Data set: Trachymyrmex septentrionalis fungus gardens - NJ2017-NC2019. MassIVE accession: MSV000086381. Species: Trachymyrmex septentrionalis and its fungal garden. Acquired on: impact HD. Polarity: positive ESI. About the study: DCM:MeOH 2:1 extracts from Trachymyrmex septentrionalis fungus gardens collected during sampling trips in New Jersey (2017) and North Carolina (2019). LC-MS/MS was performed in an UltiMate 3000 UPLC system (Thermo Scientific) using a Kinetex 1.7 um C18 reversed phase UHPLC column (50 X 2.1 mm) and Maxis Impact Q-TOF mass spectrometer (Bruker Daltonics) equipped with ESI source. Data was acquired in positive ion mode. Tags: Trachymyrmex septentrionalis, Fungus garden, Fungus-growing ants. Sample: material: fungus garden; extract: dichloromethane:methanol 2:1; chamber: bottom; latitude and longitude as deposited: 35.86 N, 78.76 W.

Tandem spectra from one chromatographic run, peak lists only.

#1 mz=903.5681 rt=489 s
|| M/Z || Intensity [%] ||
|| 517.223 || 12 ||
|| 522.226 || 13 ||
|| 575.267 || 15 ||
|| 577.244 || 22 ||
|| 578.244 || 12 ||
|| 593.282 || 8 ||
|| 608.263 || 16 ||
|| 609.271 || 8 ||
|| 663.285 || 14 ||
|| 885.559 || 12 ||
|| 886.563 || 9 ||
|| 888.546 || 9 ||
|| 901.553 || 41 ||
|| 903.569 || 100 ||

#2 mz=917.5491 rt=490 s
|| M/Z || Intensity [%] ||
|| 529.220 || 24 ||
|| 533.216 || 16 ||
|| 534.224 || 35 ||
|| 535.228 || 20 ||
|| 589.243 || 69 ||
|| 590.252 || 24 ||
|| 591.258 || 28 ||
|| 593.273 || 32 ||
|| 620.264 || 39 ||
|| 675.279 || 20 ||
|| 899.531 || 17 ||
|| 900.547 || 31 ||
|| 901.552 || 26 ||
|| 917.549 || 100 ||

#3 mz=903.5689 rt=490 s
|| M/Z || Intensity [%] ||
|| 517.224 || 11 ||
|| 522.224 || 12 ||
|| 575.267 || 14 ||
|| 577.242 || 48 ||
|| 578.244 || 15 ||
|| 593.272 || 14 ||
|| 608.264 || 23 ||
|| 609.267 || 8 ||
|| 663.281 || 21 ||
|| 885.557 || 11 ||
|| 886.557 || 12 ||
|| 888.538 || 8 ||
|| 901.552 || 63 ||
|| 903.566 || 100 ||

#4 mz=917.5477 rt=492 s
|| M/Z || Intensity [%] ||
|| 529.223 || 21 ||
|| 534.229 || 29 ||
|| 535.230 || 15 ||
|| 589.244 || 67 ||
|| 590.246 || 36 ||
|| 591.257 || 23 ||
|| 620.261 || 29 ||
|| 621.266 || 15 ||
|| 675.284 || 23 ||
|| 677.294 || 29 ||
|| 899.541 || 18 ||
|| 900.536 || 17 ||
|| 901.546 || 15 ||
|| 917.551 || 100 ||

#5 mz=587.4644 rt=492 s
|| M/Z || Intensity [%] ||
|| 81.041 || 6 ||
|| 95.054 || 5 ||
|| 109.072 || 9 ||
|| 121.075 || 6 ||
|| 283.253 || 9 ||
|| 294.302 || 6 ||
|| 331.215 || 67 ||
|| 332.217 || 18 ||
|| 529.392 || 5 ||
|| 558.016 || 7 ||
|| 568.579 || 6 ||
|| 584.468 || 6 ||
|| 585.452 || 39 ||
|| 587.465 || 100 ||

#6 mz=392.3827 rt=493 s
|| M/Z || Intensity [%] ||
|| 110.072 || 9 ||
|| 131.062 || 8 ||
|| 152.120 || 7 ||
|| 154.138 || 77 ||
|| 155.138 || 8 ||
|| 182.134 || 26 ||
|| 183.135 || 8 ||
|| 292.294 || 9 ||
|| 335.171 || 6 ||
|| 364.385 || 79 ||
|| 365.391 || 31 ||
|| 366.393 || 7 ||
|| 374.376 || 6 ||
|| 392.383 || 100 ||

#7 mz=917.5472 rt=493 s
|| M/Z || Intensity [%] ||
|| 529.222 || 26 ||
|| 531.233 || 16 ||
|| 533.215 || 16 ||
|| 534.226 || 28 ||
|| 589.243 || 100 ||
|| 590.244 || 45 ||
|| 591.255 || 23 ||
|| 620.262 || 22 ||
|| 675.284 || 39 ||
|| 676.286 || 17 ||
|| 677.299 || 17 ||
|| 899.535 || 18 ||
|| 901.554 || 16 ||
|| 917.545 || 77 ||

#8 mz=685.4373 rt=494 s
|| M/Z || Intensity [%] ||
|| 683.538 || 1 ||
|| 685.437 || 100 ||

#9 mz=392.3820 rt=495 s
|| M/Z || Intensity [%] ||
|| 81.040 || 9 ||
|| 83.051 || 5 ||
|| 107.058 || 7 ||
|| 154.138 || 69 ||
|| 155.140 || 10 ||
|| 168.154 || 7 ||
|| 182.133 || 43 ||
|| 183.135 || 8 ||
|| 292.290 || 11 ||
|| 335.176 || 5 ||
|| 364.386 || 89 ||
|| 365.385 || 31 ||
|| 374.367 || 5 ||
|| 392.384 || 100 ||

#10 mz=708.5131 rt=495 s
|| M/Z || Intensity [%] ||
|| 439.200 || 14 ||
|| 495.263 || 98 ||
|| 496.264 || 33 ||
|| 497.272 || 5 ||
|| 551.326 || 100 ||
|| 552.329 || 42 ||
|| 553.333 || 8 ||
|| 607.390 || 90 ||
|| 608.393 || 50 ||
|| 609.399 || 9 ||
|| 663.455 || 76 ||
|| 664.456 || 44 ||
|| 665.461 || 7 ||
|| 705.558 || 4 ||

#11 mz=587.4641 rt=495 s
|| M/Z || Intensity [%] ||
|| 151.049 || 5 ||
|| 168.115 || 6 ||
|| 331.216 || 69 ||
|| 332.220 || 31 ||
|| 558.012 || 11 ||
|| 570.478 || 5 ||
|| 584.507 || 11 ||
|| 584.577 || 6 ||
|| 585.466 || 14 ||
|| 585.510 || 23 ||
|| 587.466 || 100 ||

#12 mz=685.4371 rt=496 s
|| M/Z || Intensity [%] ||
|| 685.437 || 100 ||

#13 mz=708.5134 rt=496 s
|| M/Z || Intensity [%] ||
|| 439.198 || 16 ||
|| 440.202 || 5 ||
|| 495.263 || 89 ||
|| 496.267 || 28 ||
|| 497.268 || 5 ||
|| 551.327 || 100 ||
|| 552.330 || 39 ||
|| 553.331 || 9 ||
|| 607.391 || 96 ||
|| 608.394 || 43 ||
|| 609.399 || 10 ||
|| 663.454 || 74 ||
|| 664.458 || 41 ||
|| 665.464 || 7 ||

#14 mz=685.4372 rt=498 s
|| M/Z || Intensity [%] ||
|| 685.437 || 100 ||

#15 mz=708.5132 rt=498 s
|| M/Z || Intensity [%] ||
|| 439.198 || 15 ||
|| 440.203 || 4 ||
|| 495.263 || 89 ||
|| 496.267 || 30 ||
|| 497.269 || 5 ||
|| 551.327 || 100 ||
|| 552.331 || 41 ||
|| 553.333 || 8 ||
|| 607.390 || 84 ||
|| 608.394 || 39 ||
|| 609.398 || 7 ||
|| 663.454 || 67 ||
|| 664.457 || 35 ||
|| 665.460 || 7 ||

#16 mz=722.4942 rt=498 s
|| M/Z || Intensity [%] ||
|| 439.200 || 3 ||
|| 495.263 || 16 ||
|| 496.267 || 5 ||
|| 551.327 || 20 ||
|| 552.330 || 7 ||
|| 553.331 || 1 ||
|| 607.391 || 17 ||
|| 608.394 || 8 ||
|| 609.398 || 1 ||
|| 663.453 || 12 ||
|| 664.459 || 5 ||
|| 685.437 || 100 ||
|| 686.441 || 32 ||
|| 687.444 || 2 ||

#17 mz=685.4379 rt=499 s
|| M/Z || Intensity [%] ||
|| 685.437 || 100 ||

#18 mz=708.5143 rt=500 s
|| M/Z || Intensity [%] ||
|| 439.199 || 17 ||
|| 440.205 || 4 ||
|| 495.263 || 90 ||
|| 496.268 || 28 ||
|| 497.272 || 5 ||
|| 551.328 || 100 ||
|| 552.330 || 43 ||
|| 553.334 || 7 ||
|| 607.391 || 89 ||
|| 608.394 || 43 ||
|| 609.396 || 9 ||
|| 663.455 || 71 ||
|| 664.458 || 33 ||
|| 665.459 || 8 ||

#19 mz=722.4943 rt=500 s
|| M/Z || Intensity [%] ||
|| 439.198 || 4 ||
|| 495.263 || 19 ||
|| 496.266 || 7 ||
|| 551.327 || 22 ||
|| 552.331 || 9 ||
|| 553.336 || 2 ||
|| 607.390 || 18 ||
|| 608.394 || 8 ||
|| 609.398 || 2 ||
|| 663.454 || 12 ||
|| 664.457 || 6 ||
|| 685.437 || 100 ||
|| 686.441 || 31 ||
|| 687.440 || 2 ||

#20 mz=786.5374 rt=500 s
|| M/Z || Intensity [%] ||
|| 123.068 || 3 ||
|| 124.061 || 100 ||
|| 125.061 || 10 ||
|| 439.197 || 4 ||
|| 495.262 || 27 ||
|| 496.265 || 9 ||
|| 551.327 || 34 ||
|| 552.332 || 14 ||
|| 607.390 || 34 ||
|| 608.395 || 14 ||
|| 609.398 || 4 ||
|| 663.454 || 25 ||
|| 664.457 || 13 ||
|| 665.460 || 2 ||

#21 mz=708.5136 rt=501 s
|| M/Z || Intensity [%] ||
|| 439.199 || 16 ||
|| 440.201 || 4 ||
|| 495.264 || 88 ||
|| 496.266 || 27 ||
|| 497.271 || 5 ||
|| 551.327 || 100 ||
|| 552.331 || 39 ||
|| 553.333 || 8 ||
|| 607.391 || 92 ||
|| 608.395 || 40 ||
|| 609.396 || 10 ||
|| 663.455 || 64 ||
|| 664.458 || 34 ||
|| 665.462 || 8 ||

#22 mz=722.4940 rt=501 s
|| M/Z || Intensity [%] ||
|| 439.199 || 4 ||
|| 495.263 || 20 ||
|| 496.267 || 6 ||
|| 551.328 || 21 ||
|| 552.331 || 8 ||
|| 553.332 || 2 ||
|| 607.391 || 18 ||
|| 608.395 || 8 ||
|| 609.397 || 2 ||
|| 663.454 || 12 ||
|| 664.458 || 6 ||
|| 685.438 || 100 ||
|| 686.441 || 33 ||
|| 687.445 || 2 ||

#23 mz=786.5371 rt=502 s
|| M/Z || Intensity [%] ||
|| 122.071 || 3 ||
|| 123.066 || 4 ||
|| 124.061 || 100 ||
|| 125.063 || 10 ||
|| 439.199 || 3 ||
|| 495.262 || 28 ||
|| 496.266 || 8 ||
|| 551.327 || 31 ||
|| 552.331 || 14 ||
|| 553.334 || 3 ||
|| 607.392 || 32 ||
|| 608.396 || 13 ||
|| 663.455 || 26 ||
|| 664.458 || 13 ||

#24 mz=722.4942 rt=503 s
|| M/Z || Intensity [%] ||
|| 439.199 || 4 ||
|| 495.263 || 20 ||
|| 496.266 || 7 ||
|| 551.327 || 25 ||
|| 552.330 || 10 ||
|| 553.333 || 2 ||
|| 607.391 || 22 ||
|| 608.394 || 10 ||
|| 609.398 || 2 ||
|| 663.454 || 14 ||
|| 664.458 || 7 ||
|| 685.437 || 100 ||
|| 686.441 || 31 ||
|| 687.445 || 2 ||

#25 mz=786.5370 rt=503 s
|| M/Z || Intensity [%] ||
|| 123.066 || 4 ||
|| 124.061 || 100 ||
|| 125.063 || 9 ||
|| 439.199 || 4 ||
|| 495.263 || 29 ||
|| 496.266 || 9 ||
|| 551.327 || 33 ||
|| 552.330 || 13 ||
|| 553.331 || 3 ||
|| 607.391 || 34 ||
|| 608.395 || 17 ||
|| 609.398 || 4 ||
|| 663.455 || 25 ||
|| 664.459 || 13 ||

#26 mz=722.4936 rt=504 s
|| M/Z || Intensity [%] ||
|| 439.198 || 7 ||
|| 495.263 || 36 ||
|| 496.266 || 12 ||
|| 551.327 || 35 ||
|| 552.330 || 13 ||
|| 553.333 || 2 ||
|| 607.391 || 30 ||
|| 608.394 || 13 ||
|| 609.397 || 3 ||
|| 663.454 || 19 ||
|| 664.458 || 10 ||
|| 685.437 || 100 ||
|| 686.441 || 32 ||
|| 687.444 || 2 ||

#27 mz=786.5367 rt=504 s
|| M/Z || Intensity [%] ||
|| 123.067 || 4 ||
|| 124.061 || 100 ||
|| 125.063 || 8 ||
|| 439.198 || 4 ||
|| 495.261 || 29 ||
|| 496.266 || 9 ||
|| 551.327 || 37 ||
|| 552.332 || 15 ||
|| 553.334 || 3 ||
|| 607.390 || 38 ||
|| 608.394 || 17 ||
|| 663.454 || 30 ||
|| 664.457 || 13 ||
|| 665.462 || 3 ||

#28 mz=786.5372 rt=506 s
|| M/Z || Intensity [%] ||
|| 122.071 || 4 ||
|| 123.067 || 3 ||
|| 124.061 || 100 ||
|| 125.062 || 9 ||
|| 439.198 || 5 ||
|| 495.263 || 28 ||
|| 496.268 || 8 ||
|| 551.327 || 35 ||
|| 552.331 || 12 ||
|| 553.333 || 3 ||
|| 607.391 || 33 ||
|| 608.394 || 14 ||
|| 663.454 || 23 ||
|| 664.459 || 11 ||

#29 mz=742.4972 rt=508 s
|| M/Z || Intensity [%] ||
|| 80.018 || 70 ||
|| 83.030 || 59 ||
|| 439.199 || 14 ||
|| 495.263 || 57 ||
|| 496.267 || 27 ||
|| 551.330 || 71 ||
|| 552.333 || 30 ||
|| 607.392 || 67 ||
|| 608.391 || 22 ||
|| 663.454 || 38 ||
|| 664.459 || 21 ||
|| 685.436 || 100 ||
|| 686.439 || 45 ||
|| 687.439 || 12 ||

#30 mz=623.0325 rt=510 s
|| M/Z || Intensity [%] ||
|| 331.946 || 10 ||
|| 351.953 || 8 ||
|| 393.962 || 16 ||
|| 395.959 || 5 ||
|| 413.972 || 12 ||
|| 415.967 || 12 ||
|| 455.981 || 20 ||
|| 457.979 || 6 ||
|| 475.982 || 6 ||
|| 477.987 || 31 ||
|| 540.004 || 83 ||
|| 541.010 || 10 ||
|| 558.015 || 29 ||
|| 623.031 || 100 ||

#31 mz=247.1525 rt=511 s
|| M/Z || Intensity [%] ||
|| 107.032 || 9 ||
|| 124.062 || 100 ||
|| 125.065 || 4 ||
|| 148.064 || 21 ||
|| 165.091 || 13 ||

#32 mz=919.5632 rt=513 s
|| M/Z || Intensity [%] ||
|| 477.261 || 15 ||
|| 536.236 || 11 ||
|| 563.263 || 18 ||
|| 578.291 || 34 ||
|| 579.289 || 12 ||
|| 591.260 || 13 ||
|| 604.273 || 11 ||
|| 605.271 || 12 ||
|| 609.267 || 13 ||
|| 622.275 || 31 ||
|| 901.554 || 28 ||
|| 902.555 || 20 ||
|| 917.556 || 11 ||
|| 919.564 || 100 ||

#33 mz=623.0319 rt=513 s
|| M/Z || Intensity [%] ||
|| 311.939 || 6 ||
|| 331.944 || 11 ||
|| 351.952 || 7 ||
|| 393.965 || 20 ||
|| 395.959 || 6 ||
|| 413.970 || 13 ||
|| 415.969 || 12 ||
|| 455.981 || 16 ||
|| 475.990 || 24 ||
|| 477.987 || 40 ||
|| 540.002 || 96 ||
|| 541.006 || 11 ||
|| 558.013 || 26 ||
|| 623.031 || 100 ||

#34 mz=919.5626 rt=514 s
|| M/Z || Intensity [%] ||
|| 503.239 || 10 ||
|| 506.267 || 13 ||
|| 536.237 || 14 ||
|| 563.263 || 14 ||
|| 564.268 || 11 ||
|| 578.288 || 30 ||
|| 579.289 || 11 ||
|| 591.259 || 24 ||
|| 604.268 || 9 ||
|| 622.280 || 35 ||
|| 623.282 || 14 ||
|| 901.548 || 23 ||
|| 902.552 || 15 ||
|| 919.565 || 100 ||

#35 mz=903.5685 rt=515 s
|| M/Z || Intensity [%] ||
|| 515.246 || 24 ||
|| 519.237 || 13 ||
|| 520.243 || 27 ||
|| 575.266 || 63 ||
|| 576.268 || 23 ||
|| 593.275 || 19 ||
|| 606.285 || 18 ||
|| 661.302 || 73 ||
|| 662.306 || 36 ||
|| 885.557 || 23 ||
|| 886.568 || 21 ||
|| 900.539 || 20 ||
|| 901.553 || 47 ||
|| 903.570 || 100 ||

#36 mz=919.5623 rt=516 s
|| M/Z || Intensity [%] ||
|| 506.264 || 18 ||
|| 536.244 || 13 ||
|| 563.262 || 23 ||
|| 578.288 || 47 ||
|| 579.287 || 16 ||
|| 591.259 || 35 ||
|| 604.265 || 14 ||
|| 622.277 || 34 ||
|| 623.285 || 15 ||
|| 651.282 || 12 ||
|| 901.555 || 27 ||
|| 902.557 || 21 ||
|| 903.564 || 13 ||
|| 919.565 || 100 ||

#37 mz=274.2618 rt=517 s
|| M/Z || Intensity [%] ||
|| 88.046 || 9 ||
|| 102.062 || 5 ||
|| 212.220 || 5 ||
|| 230.236 || 4 ||
|| 254.235 || 9 ||
|| 256.248 || 14 ||
|| 272.249 || 4 ||
|| 274.261 || 100 ||

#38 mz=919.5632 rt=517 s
|| M/Z || Intensity [%] ||
|| 477.260 || 12 ||
|| 536.242 || 11 ||
|| 563.264 || 17 ||
|| 578.288 || 33 ||
|| 579.290 || 18 ||
|| 591.261 || 43 ||
|| 592.262 || 18 ||
|| 604.271 || 11 ||
|| 622.280 || 30 ||
|| 623.284 || 13 ||
|| 677.298 || 11 ||
|| 901.555 || 23 ||
|| 902.558 || 24 ||
|| 919.561 || 100 ||

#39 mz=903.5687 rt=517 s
|| M/Z || Intensity [%] ||
|| 492.250 || 12 ||
|| 515.240 || 11 ||
|| 520.243 || 39 ||
|| 521.246 || 12 ||
|| 575.263 || 25 ||
|| 576.270 || 11 ||
|| 606.284 || 40 ||
|| 607.290 || 15 ||
|| 661.303 || 27 ||
|| 662.307 || 14 ||
|| 885.556 || 22 ||
|| 886.563 || 21 ||
|| 901.550 || 12 ||
|| 903.568 || 100 ||

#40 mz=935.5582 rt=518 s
|| M/Z || Intensity [%] ||
|| 503.242 || 74 ||
|| 504.246 || 30 ||
|| 534.257 || 26 ||
|| 535.268 || 11 ||
|| 552.233 || 9 ||
|| 579.262 || 30 ||
|| 607.259 || 18 ||
|| 608.258 || 11 ||
|| 638.272 || 14 ||
|| 693.294 || 50 ||
|| 694.297 || 20 ||
|| 932.558 || 11 ||
|| 933.573 || 16 ||
|| 935.561 || 100 ||

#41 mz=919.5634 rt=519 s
|| M/Z || Intensity [%] ||
|| 506.261 || 12 ||
|| 531.236 || 10 ||
|| 563.263 || 15 ||
|| 578.287 || 35 ||
|| 579.291 || 11 ||
|| 591.259 || 54 ||
|| 592.262 || 17 ||
|| 604.265 || 10 ||
|| 622.279 || 24 ||
|| 623.280 || 12 ||
|| 677.297 || 15 ||
|| 901.550 || 20 ||
|| 902.556 || 20 ||
|| 919.563 || 100 ||

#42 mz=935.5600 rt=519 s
|| M/Z || Intensity [%] ||
|| 503.240 || 86 ||
|| 504.247 || 31 ||
|| 505.249 || 11 ||
|| 534.262 || 19 ||
|| 535.255 || 11 ||
|| 579.263 || 17 ||
|| 607.255 || 21 ||
|| 608.259 || 11 ||
|| 638.270 || 20 ||
|| 693.293 || 63 ||
|| 694.292 || 18 ||
|| 918.556 || 10 ||
|| 933.576 || 17 ||
|| 935.559 || 100 ||

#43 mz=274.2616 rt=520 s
|| M/Z || Intensity [%] ||
|| 91.022 || 5 ||
|| 102.063 || 7 ||
|| 106.059 || 12 ||
|| 148.063 || 6 ||
|| 212.222 || 11 ||
|| 230.123 || 5 ||
|| 230.234 || 5 ||
|| 254.234 || 20 ||
|| 256.250 || 25 ||
|| 272.248 || 6 ||
|| 274.262 || 100 ||

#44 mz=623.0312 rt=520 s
|| M/Z || Intensity [%] ||
|| 291.928 || 7 ||
|| 331.943 || 13 ||
|| 351.950 || 15 ||
|| 353.946 || 9 ||
|| 393.964 || 18 ||
|| 413.972 || 13 ||
|| 415.965 || 11 ||
|| 455.984 || 22 ||
|| 475.988 || 26 ||
|| 477.984 || 37 ||
|| 540.004 || 93 ||
|| 541.000 || 14 ||
|| 558.015 || 35 ||
|| 623.033 || 100 ||

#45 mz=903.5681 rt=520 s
|| M/Z || Intensity [%] ||
|| 460.221 || 14 ||
|| 492.249 || 17 ||
|| 519.237 || 20 ||
|| 520.244 || 60 ||
|| 521.247 || 19 ||
|| 548.275 || 10 ||
|| 575.265 || 12 ||
|| 606.283 || 52 ||
|| 607.287 || 25 ||
|| 635.288 || 11 ||
|| 885.555 || 16 ||
|| 886.563 || 22 ||
|| 887.566 || 10 ||
|| 903.567 || 100 ||

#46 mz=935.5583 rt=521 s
|| M/Z || Intensity [%] ||
|| 503.242 || 100 ||
|| 504.245 || 44 ||
|| 505.241 || 6 ||
|| 534.264 || 21 ||
|| 535.261 || 9 ||
|| 552.236 || 8 ||
|| 579.258 || 15 ||
|| 607.253 || 19 ||
|| 608.262 || 13 ||
|| 638.274 || 23 ||
|| 693.291 || 54 ||
|| 694.293 || 34 ||
|| 933.576 || 18 ||
|| 935.557 || 92 ||

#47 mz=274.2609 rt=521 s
|| M/Z || Intensity [%] ||
|| 88.045 || 5 ||
|| 106.057 || 12 ||
|| 124.063 || 6 ||
|| 212.220 || 12 ||
|| 230.125 || 6 ||
|| 254.234 || 11 ||
|| 255.241 || 5 ||
|| 256.246 || 16 ||
|| 257.253 || 5 ||
|| 274.260 || 100 ||

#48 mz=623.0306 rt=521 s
|| M/Z || Intensity [%] ||
|| 287.933 || 8 ||
|| 331.945 || 16 ||
|| 393.962 || 19 ||
|| 413.972 || 18 ||
|| 415.969 || 12 ||
|| 455.983 || 18 ||
|| 475.990 || 21 ||
|| 477.987 || 24 ||
|| 540.002 || 100 ||
|| 541.007 || 13 ||
|| 558.015 || 25 ||
|| 620.504 || 10 ||
|| 621.504 || 9 ||
|| 623.034 || 89 ||

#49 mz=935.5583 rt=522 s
|| M/Z || Intensity [%] ||
|| 503.242 || 100 ||
|| 504.245 || 53 ||
|| 505.249 || 14 ||
|| 534.254 || 10 ||
|| 579.254 || 8 ||
|| 606.291 || 9 ||
|| 607.262 || 19 ||
|| 608.263 || 14 ||
|| 638.282 || 11 ||
|| 693.295 || 71 ||
|| 694.299 || 32 ||
|| 695.295 || 9 ||
|| 933.597 || 9 ||
|| 935.562 || 77 ||

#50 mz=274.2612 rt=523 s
|| M/Z || Intensity [%] ||
|| 70.033 || 6 ||
|| 88.046 || 12 ||
|| 102.064 || 8 ||
|| 106.058 || 10 ||
|| 212.220 || 10 ||
|| 230.125 || 5 ||
|| 254.230 || 9 ||
|| 256.247 || 16 ||
|| 257.253 || 5 ||
|| 274.261 || 100 ||

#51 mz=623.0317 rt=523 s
|| M/Z || Intensity [%] ||
|| 329.946 || 7 ||
|| 331.943 || 8 ||
|| 393.963 || 13 ||
|| 413.972 || 11 ||
|| 415.965 || 17 ||
|| 455.985 || 15 ||
|| 475.989 || 17 ||
|| 477.985 || 36 ||
|| 540.002 || 85 ||
|| 541.013 || 8 ||
|| 558.012 || 35 ||
|| 620.500 || 7 ||
|| 621.512 || 8 ||
|| 623.030 || 100 ||

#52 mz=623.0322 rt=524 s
|| M/Z || Intensity [%] ||
|| 331.943 || 12 ||
|| 393.964 || 17 ||
|| 413.975 || 15 ||
|| 415.967 || 11 ||
|| 455.984 || 18 ||
|| 457.979 || 10 ||
|| 475.992 || 24 ||
|| 477.983 || 31 ||
|| 540.004 || 79 ||
|| 541.001 || 9 ||
|| 558.014 || 34 ||
|| 620.497 || 8 ||
|| 621.518 || 12 ||
|| 623.030 || 100 ||

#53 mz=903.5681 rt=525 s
|| M/Z || Intensity [%] ||
|| 460.222 || 10 ||
|| 492.249 || 13 ||
|| 519.237 || 15 ||
|| 520.244 || 45 ||
|| 521.248 || 15 ||
|| 548.275 || 9 ||
|| 575.264 || 20 ||
|| 606.283 || 43 ||
|| 607.286 || 19 ||
|| 661.303 || 19 ||
|| 885.557 || 11 ||
|| 886.563 || 16 ||
|| 887.566 || 9 ||
|| 903.567 || 100 ||

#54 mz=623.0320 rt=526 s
|| M/Z || Intensity [%] ||
|| 289.933 || 8 ||
|| 351.953 || 6 ||
|| 393.964 || 20 ||
|| 413.967 || 17 ||
|| 415.966 || 12 ||
|| 455.979 || 9 ||
|| 457.985 || 10 ||
|| 475.995 || 15 ||
|| 477.984 || 31 ||
|| 540.001 || 91 ||
|| 541.000 || 9 ||
|| 558.017 || 32 ||
|| 621.527 || 7 ||
|| 623.032 || 100 ||

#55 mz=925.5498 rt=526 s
|| M/Z || Intensity [%] ||
|| 542.230 || 28 ||
|| 543.232 || 12 ||
|| 592.261 || 17 ||
|| 593.265 || 18 ||
|| 597.245 || 12 ||
|| 627.261 || 20 ||
|| 628.266 || 25 ||
|| 629.269 || 11 ||
|| 683.281 || 15 ||
|| 907.543 || 28 ||
|| 908.543 || 15 ||
|| 921.570 || 24 ||
|| 922.573 || 21 ||
|| 925.548 || 100 ||

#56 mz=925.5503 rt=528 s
|| M/Z || Intensity [%] ||
|| 527.203 || 22 ||
|| 542.224 || 39 ||
|| 543.228 || 11 ||
|| 551.241 || 12 ||
|| 592.266 || 13 ||
|| 597.247 || 19 ||
|| 627.258 || 35 ||
|| 628.265 || 39 ||
|| 683.289 || 25 ||
|| 907.543 || 29 ||
|| 908.540 || 22 ||
|| 921.568 || 11 ||
|| 922.574 || 17 ||
|| 925.555 || 100 ||

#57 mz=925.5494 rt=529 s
|| M/Z || Intensity [%] ||
|| 527.206 || 13 ||
|| 542.226 || 27 ||
|| 543.234 || 9 ||
|| 597.246 || 19 ||
|| 598.248 || 9 ||
|| 627.259 || 22 ||
|| 628.266 || 39 ||
|| 629.269 || 22 ||
|| 683.288 || 24 ||
|| 684.290 || 12 ||
|| 907.541 || 27 ||
|| 908.540 || 19 ||
|| 921.560 || 10 ||
|| 925.552 || 100 ||

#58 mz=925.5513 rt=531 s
|| M/Z || Intensity [%] ||
|| 527.205 || 11 ||
|| 539.242 || 11 ||
|| 542.228 || 23 ||
|| 543.231 || 9 ||
|| 597.246 || 15 ||
|| 627.256 || 23 ||
|| 628.264 || 26 ||
|| 629.267 || 13 ||
|| 683.284 || 23 ||
|| 684.288 || 12 ||
|| 907.537 || 30 ||
|| 908.536 || 18 ||
|| 921.572 || 9 ||
|| 925.551 || 100 ||

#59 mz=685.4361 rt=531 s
|| M/Z || Intensity [%] ||
|| 237.092 || 4 ||
|| 239.082 || 5 ||
|| 299.049 || 4 ||
|| 300.277 || 3 ||
|| 359.029 || 4 ||
|| 430.084 || 4 ||
|| 682.481 || 3 ||
|| 682.574 || 6 ||
|| 683.358 || 4 ||
|| 683.435 || 5 ||
|| 683.578 || 9 ||
|| 685.437 || 100 ||

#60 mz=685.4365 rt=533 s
|| M/Z || Intensity [%] ||
|| 239.079 || 4 ||
|| 359.022 || 5 ||
|| 360.028 || 3 ||
|| 429.084 || 4 ||
|| 682.589 || 5 ||
|| 683.437 || 5 ||
|| 683.532 || 8 ||
|| 683.637 || 5 ||
|| 685.435 || 100 ||
